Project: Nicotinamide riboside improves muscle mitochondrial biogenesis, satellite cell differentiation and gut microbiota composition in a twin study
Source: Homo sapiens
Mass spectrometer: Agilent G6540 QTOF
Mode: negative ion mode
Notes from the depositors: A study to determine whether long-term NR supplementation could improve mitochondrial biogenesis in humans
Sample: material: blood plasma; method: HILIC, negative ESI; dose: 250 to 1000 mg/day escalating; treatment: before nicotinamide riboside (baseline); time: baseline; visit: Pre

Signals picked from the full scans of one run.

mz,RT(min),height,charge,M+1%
372.997,3.03,8.9e2,-,-
701.004,3.03,8.5e2,-,-
514.994,3.03,8.3e2,-,-
729.002,3.03,8.3e2,-,-
390.999,3.04,1.1e3,-,-
432.997,3.04,1.1e3,-,-
180.988,3.04,9.7e2,-,-
691.001,3.04,8.7e2,-,-
739.005,3.04,8.4e2,-,-
246.983,3.04,8.4e2,-,-
626.995,3.04,8.2e2,-,-
336.992,3.05,1.2e3,-,-
490.992,3.05,1.0e3,-,-
535.000,3.05,9.9e2,-,-
578.999,3.05,9.3e2,-,-
560.997,3.05,9.0e2,-,-
674.999,3.05,8.5e2,-,-
364.996,3.05,8.5e2,-,-
314.990,3.06,1.1e3,-,-
587.002,3.06,1.1e3,-,-
362.990,3.06,1.0e3,-,-
300.993,3.06,1.0e3,-,-
544.992,3.06,9.7e2,-,-
378.996,3.06,9.3e2,-,-
298.996,3.06,8.8e2,-,-
735.004,3.06,8.5e2,-,-
659.004,3.07,1.2e3,-,-
595.001,3.07,1.0e3,-,-
653.000,3.07,9.4e2,-,-
552.996,3.07,9.3e2,-,-
632.989,3.07,8.5e2,-,-
366.995,3.07,8.4e2,-,-
479.000,3.07,8.2e2,-,-
226.995,3.07,8.2e2,-,-
424.994,3.08,9.6e2,-,-
549.000,3.08,8.9e2,-,-
722.999,3.08,8.3e2,-,-
452.998,3.09,1.2e3,-,-
259.000,3.09,1.1e3,-,-
356.993,3.09,1.1e3,-,-
528.993,3.09,1.0e3,-,-
346.991,3.09,9.9e2,-,-
504.993,3.09,9.5e2,-,-
420.995,3.09,9.0e2,-,-
402.997,3.09,8.9e2,-,-
520.998,3.09,8.7e2,-,-
480.998,3.09,8.7e2,-,-
572.992,3.09,8.6e2,-,-
506.995,3.09,8.1e2,-,-
244.986,3.10,1.3e3,-,-
648.989,3.10,1.0e3,-,-
484.994,3.10,1.0e3,-,-
779.010,3.10,8.5e2,-,-
384.986,3.10,8.5e2,-,-
636.995,3.10,8.3e2,-,-
458.987,3.10,8.1e2,-,-
430.995,3.11,8.6e2,-,-
525.004,3.11,8.3e2,-,-
426.994,3.11,8.2e2,-,-
356.998,3.12,9.7e2,-,-
382.995,3.12,9.7e2,-,-
679.001,3.12,9.5e2,-,-
467.000,3.12,9.0e2,-,-
348.992,3.13,9.5e2,-,-
1136.498,3.16,1.1e3,1,78
466.804,3.17,1.1e3,-,-
1304.416,3.17,1.0e3,1,74
1012.549,3.17,9.0e2,-,-
1138.496,3.18,1.3e3,-,-
1222.457,3.18,1.2e3,1,50
1558.299,3.18,9.8e2,1,60
1474.342,3.18,9.1e2,-,-
718.687,3.19,1.2e3,-,-
382.843,3.19,1.2e3,-,-
1390.382,3.19,9.8e2,1,56
298.882,3.20,1.2e3,-,-
533.005,3.25,8.5e2,-,-
120.928,3.25,8.4e2,-,-
372.996,3.26,9.4e2,-,-
454.997,3.26,8.7e2,-,-
1002.084,3.27,1.3e3,-,-
1000.085,3.27,1.0e3,-,-
256.767,3.27,8.8e2,-,-
344.983,3.27,8.5e2,-,-
556.492,3.28,1.1e3,-,-
704.355,3.28,9.3e2,-,-
418.995,3.36,1.2e3,-,-
406.630,3.36,8.4e2,-,-
442.993,3.37,1.2e3,-,-
474.994,3.37,1.2e3,-,-
412.996,3.37,1.1e3,-,-
252.993,3.37,9.6e2,-,-
651.001,3.37,9.2e2,-,-
426.983,3.37,9.1e2,-,-
330.994,3.37,9.0e2,-,-
482.998,3.38,1.2e3,-,-
584.993,3.38,1.2e3,-,-
505.000,3.38,1.2e3,-,-
499.002,3.38,1.2e3,-,-
680.997,3.38,1.2e3,-,-
706.354,3.38,1.2e3,-,-
590.997,3.38,1.1e3,-,-
526.994,3.38,1.1e3,-,-
394.989,3.38,1.1e3,-,-
600.996,3.38,1.1e3,-,-
506.997,3.38,1.1e3,-,-
184.831,3.38,1.0e3,-,-
1008.071,3.38,9.9e2,-,-
655.001,3.38,9.9e2,-,-
340.998,3.38,9.9e2,-,-
392.996,3.38,9.3e2,-,-
733.006,3.38,9.2e2,-,-
683.003,3.38,8.7e2,-,-
528.997,3.38,8.6e2,-,-
460.996,3.38,8.6e2,-,-
780.285,3.38,8.3e2,-,-
470.993,3.39,1.3e3,-,-
304.987,3.39,1.3e3,-,-
555.001,3.39,1.2e3,-,-
694.998,3.39,1.2e3,-,-
434.995,3.39,1.2e3,-,-
629.001,3.39,1.1e3,-,-
400.998,3.39,1.1e3,-,-
402.997,3.39,1.1e3,-,-
558.489,3.39,1.1e3,-,-
564.998,3.39,1.0e3,-,-
525.001,3.39,1.0e3,-,-
430.994,3.39,1.0e3,-,-
745.005,3.39,1.0e3,-,-
667.001,3.39,9.8e2,-,-
480.562,3.39,9.5e2,-,-
657.001,3.39,9.5e2,-,-
348.993,3.39,9.4e2,-,-
612.997,3.39,9.2e2,-,-
328.996,3.39,8.8e2,-,-
754.999,3.39,8.1e2,-,-
508.990,3.40,1.3e3,-,-
416.997,3.40,1.3e3,-,-
472.997,3.40,1.2e3,-,-
631.004,3.40,1.2e3,-,-
284.998,3.40,1.2e3,-,-
386.992,3.40,1.2e3,-,-
486.997,3.40,1.2e3,-,-
449.001,3.40,1.1e3,-,-
307.001,3.40,1.1e3,-,-
616.999,3.40,1.1e3,-,-
534.997,3.40,1.1e3,-,-
547.000,3.40,1.1e3,-,-
511.001,3.40,1.1e3,-,-
630.424,3.40,1.1e3,-,-
737.004,3.40,1.0e3,-,-
298.997,3.40,1.0e3,-,-
418.986,3.40,9.6e2,-,-
244.997,3.40,9.5e2,-,-
598.999,3.40,9.4e2,-,-
162.839,3.40,9.4e2,-,-
789.009,3.40,9.3e2,-,-
669.003,3.40,9.3e2,-,-
731.001,3.40,9.3e2,-,-
673.003,3.40,9.0e2,-,-
542.997,3.40,9.0e2,-,-
627.005,3.40,8.7e2,-,-
492.992,3.40,8.5e2,-,-
563.000,3.40,8.4e2,-,-
632.422,3.40,8.3e2,-,-
484.557,3.40,8.3e2,-,-
260.760,3.40,8.1e2,-,-
462.996,3.41,1.2e3,-,-
230.987,3.41,1.2e3,-,-
302.992,3.41,1.2e3,-,-
574.998,3.41,1.1e3,-,-
779.005,3.41,1.1e3,-,-
438.995,3.41,1.1e3,-,-
502.994,3.41,1.0e3,-,-
160.842,3.41,1.0e3,-,-
593.000,3.41,1.0e3,-,-
721.008,3.41,1.0e3,-,-
551.000,3.41,1.0e3,-,-
549.001,3.41,1.0e3,-,-
496.999,3.41,9.9e2,-,-
645.002,3.41,9.9e2,-,-
332.997,3.41,9.6e2,-,-
640.997,3.41,9.5e2,-,-
594.994,3.41,9.3e2,1,44
725.004,3.41,9.2e2,-,-
482.560,3.41,9.1e2,-,-
781.002,3.41,8.6e2,-,-
708.350,3.41,8.6e2,-,-
671.002,3.41,8.2e2,-,-
300.993,3.42,1.3e3,-,-
512.998,3.42,1.2e3,-,-
466.993,3.42,1.2e3,-,-
456.998,3.42,1.2e3,-,-
312.994,3.42,1.2e3,-,-
579.001,3.42,1.1e3,-,-
597.000,3.42,1.1e3,-,-
342.987,3.42,1.1e3,-,-
613.006,3.42,1.1e3,-,-
505.006,3.42,1.0e3,-,-
346.993,3.42,9.5e2,-,-
648.999,3.42,9.5e2,-,-
330.701,3.42,9.3e2,-,-
421.000,3.42,8.9e2,-,-
675.004,3.42,8.9e2,-,-
793.004,3.42,8.8e2,-,-
769.006,3.42,8.7e2,-,-
595.003,3.42,8.6e2,-,-
939.002,3.42,8.3e2,-,-
759.007,3.42,8.3e2,-,-
260.763,3.42,8.2e2,-,-
901.013,3.42,8.2e2,-,-
633.003,3.43,1.2e3,-,-
336.993,3.43,1.2e3,-,-
378.999,3.43,1.1e3,-,-
424.993,3.43,1.1e3,-,-
458.991,3.43,1.1e3,-,-
392.988,3.43,1.1e3,-,-
698.996,3.43,1.1e3,-,-
723.003,3.43,1.0e3,-,-
687.000,3.43,9.8e2,-,-
661.002,3.43,9.4e2,-,-
338.998,3.43,9.4e2,-,-
879.008,3.43,9.0e2,-,-
873.008,3.43,8.7e2,-,-
468.995,3.44,1.3e3,-,-
466.999,3.44,1.2e3,-,-
294.988,3.44,1.2e3,-,-
783.004,3.44,1.0e3,-,-
1004.083,3.44,1.0e3,-,-
509.000,3.44,1.0e3,-,-
389.001,3.44,9.8e2,-,-
715.000,3.44,9.7e2,-,-
399.003,3.44,9.6e2,-,-
585.001,3.44,9.5e2,-,-
611.003,3.44,9.4e2,-,-
428.997,3.44,9.3e2,-,-
609.002,3.44,9.2e2,-,-
442.998,3.44,9.0e2,-,-
743.004,3.44,9.0e2,-,-
259.001,3.44,8.9e2,-,-
853.012,3.44,8.2e2,-,-
550.997,3.45,1.1e3,-,-
356.993,3.45,1.1e3,-,-
697.002,3.45,1.0e3,-,-
711.003,3.45,1.0e3,-,-
665.001,3.45,1.0e3,-,-
599.007,3.45,1.0e3,-,-
638.997,3.45,9.7e2,-,-
518.999,3.45,9.7e2,-,-
380.992,3.45,9.6e2,-,-
314.995,3.45,9.5e2,-,-
741.001,3.45,8.9e2,-,-
280.986,3.45,8.7e2,-,-
789.000,3.45,8.1e2,-,-
795.000,3.45,8.1e2,-,-
522.998,3.46,1.2e3,-,-
498.995,3.46,1.2e3,-,-
366.998,3.46,1.1e3,-,-
679.000,3.46,1.1e3,-,-
382.999,3.46,1.0e3,-,-
370.997,3.46,1.0e3,-,-
476.991,3.46,9.1e2,-,-
228.991,3.46,8.8e2,-,-
537.009,3.46,8.8e2,-,-
639.004,3.46,8.2e2,-,-
604.998,3.47,1.1e3,-,-
334.993,3.47,1.0e3,-,-
432.997,3.47,1.0e3,-,-
570.998,3.47,1.0e3,-,-
716.999,3.47,9.3e2,-,-
306.996,3.47,9.2e2,-,-
719.002,3.47,9.1e2,-,-
364.993,3.47,8.8e2,-,-
785.013,3.47,8.4e2,-,-
368.989,3.48,1.1e3,-,-
481.003,3.48,9.7e2,-,-
588.997,3.48,9.3e2,-,-
340.994,3.48,9.0e2,-,-
536.997,3.48,8.7e2,-,-
338.993,3.49,1.2e3,-,-
344.986,3.49,1.2e3,-,-
663.004,3.49,1.1e3,-,-
322.993,3.49,1.1e3,-,-
587.003,3.49,1.1e3,-,-
414.995,3.49,9.8e2,-,-
398.997,3.49,9.7e2,-,-
462.176,3.49,9.4e2,-,-
582.994,3.49,9.3e2,-,-
726.997,3.49,8.6e2,-,-
444.991,3.49,8.4e2,-,-
518.987,3.51,1.2e3,-,-
332.993,3.51,1.0e3,-,-
632.991,3.51,1.0e3,-,-
619.007,3.51,1.0e3,-,-
521.002,3.51,9.6e2,-,-
446.997,3.51,9.5e2,-,-
476.998,3.51,9.4e2,-,-
386.997,3.52,1.1e3,-,-
529.001,3.52,1.1e3,-,-
634.999,3.52,1.0e3,-,-
410.996,3.52,9.8e2,-,-
372.999,3.52,8.9e2,-,-
622.996,3.53,1.2e3,-,-
576.997,3.53,1.2e3,-,-
380.998,3.53,1.1e3,-,-
455.001,3.53,1.0e3,-,-
782.995,3.53,8.3e2,-,-
354.993,3.54,1.3e3,-,-
309.000,3.54,1.2e3,-,-
438.992,3.54,1.1e3,-,-
569.002,3.54,1.1e3,-,-
580.998,3.54,1.1e3,-,-
524.997,3.54,9.1e2,-,-
721.000,3.54,8.8e2,-,-
488.999,3.55,1.2e3,-,-
651.000,3.55,1.2e3,-,-
360.993,3.55,1.1e3,-,-
689.001,3.55,1.0e3,-,-
506.994,3.55,9.9e2,-,-
763.001,3.55,8.6e2,-,-
442.997,3.55,8.4e2,-,-
643.006,3.55,8.4e2,-,-
322.998,3.55,8.2e2,-,-
262.994,3.56,1.1e3,-,-
746.996,3.56,9.8e2,-,-
404.992,3.56,9.5e2,-,-
677.003,3.56,9.0e2,-,-
725.001,3.56,8.1e2,-,-
572.998,3.57,1.3e3,-,-
598.998,3.57,1.2e3,-,-
392.984,3.57,1.2e3,-,-
230.989,3.57,1.0e3,-,-
691.002,3.57,8.6e2,-,-
552.999,3.58,1.2e3,-,-
336.993,3.58,1.1e3,-,-
532.997,3.58,1.1e3,-,-
624.997,3.58,9.6e2,-,-
471.000,3.58,9.1e2,-,-
286.992,3.58,9.0e2,-,-
118.993,3.58,9.0e2,-,-
478.993,3.58,8.7e2,-,-
330.994,3.58,8.7e2,-,-
280.990,3.58,8.1e2,-,-
302.990,3.58,8.1e2,-,-
436.993,3.59,1.2e3,-,-
452.996,3.59,1.1e3,-,-
508.993,3.59,1.0e3,-,-
680.995,3.59,1.0e3,-,-
124.991,3.59,8.5e2,-,-
797.002,3.59,8.3e2,-,-
859.001,3.59,8.2e2,-,-
254.989,3.60,1.0e3,-,-
413.001,3.60,1.0e3,-,-
394.991,3.60,9.8e2,-,-
332.999,3.60,9.2e2,-,-
817.002,3.60,8.5e2,-,-
314.991,3.61,1.1e3,-,-
697.003,3.61,9.0e2,-,-
250.991,3.62,1.2e3,-,-
428.998,3.62,9.7e2,-,-
597.002,3.62,9.2e2,-,-
481.001,3.62,8.8e2,-,-
745.000,3.62,8.1e2,-,-
548.996,3.63,1.3e3,-,-
384.992,3.63,1.1e3,-,-
316.989,3.63,9.9e2,-,-
437.000,3.63,9.4e2,-,-
736.993,3.63,9.1e2,-,-
430.997,3.63,9.0e2,-,-
386.991,3.64,1.1e3,-,-
383.000,3.64,1.0e3,-,-
683.000,3.64,9.8e2,-,-
646.999,3.64,9.2e2,-,-
701.005,3.64,9.0e2,-,-
653.002,3.64,8.9e2,-,-
661.006,3.64,8.5e2,-,-
719.014,3.64,8.4e2,-,-
608.996,3.65,1.1e3,-,-
530.998,3.65,1.0e3,-,-
544.996,3.65,9.7e2,-,-
398.992,3.65,8.9e2,-,-
559.003,3.65,8.4e2,-,-
324.994,3.66,1.3e3,-,-
498.996,3.66,1.1e3,-,-
687.008,3.66,1.0e3,-,-
372.996,3.66,9.1e2,-,-
456.991,3.66,8.6e2,-,-
688.993,3.66,8.4e2,-,-
472.998,3.67,1.3e3,-,-
464.998,3.67,1.1e3,-,-
583.000,3.67,9.5e2,-,-
538.999,3.67,9.0e2,-,-
893.006,3.67,8.8e2,-,-
833.005,3.67,8.1e2,-,-
841.004,3.67,8.1e2,-,-
400.993,3.68,1.3e3,-,-
394.988,3.68,1.0e3,-,-
644.997,3.68,8.7e2,-,-
823.009,3.68,8.7e2,-,-
526.993,3.68,8.5e2,-,-
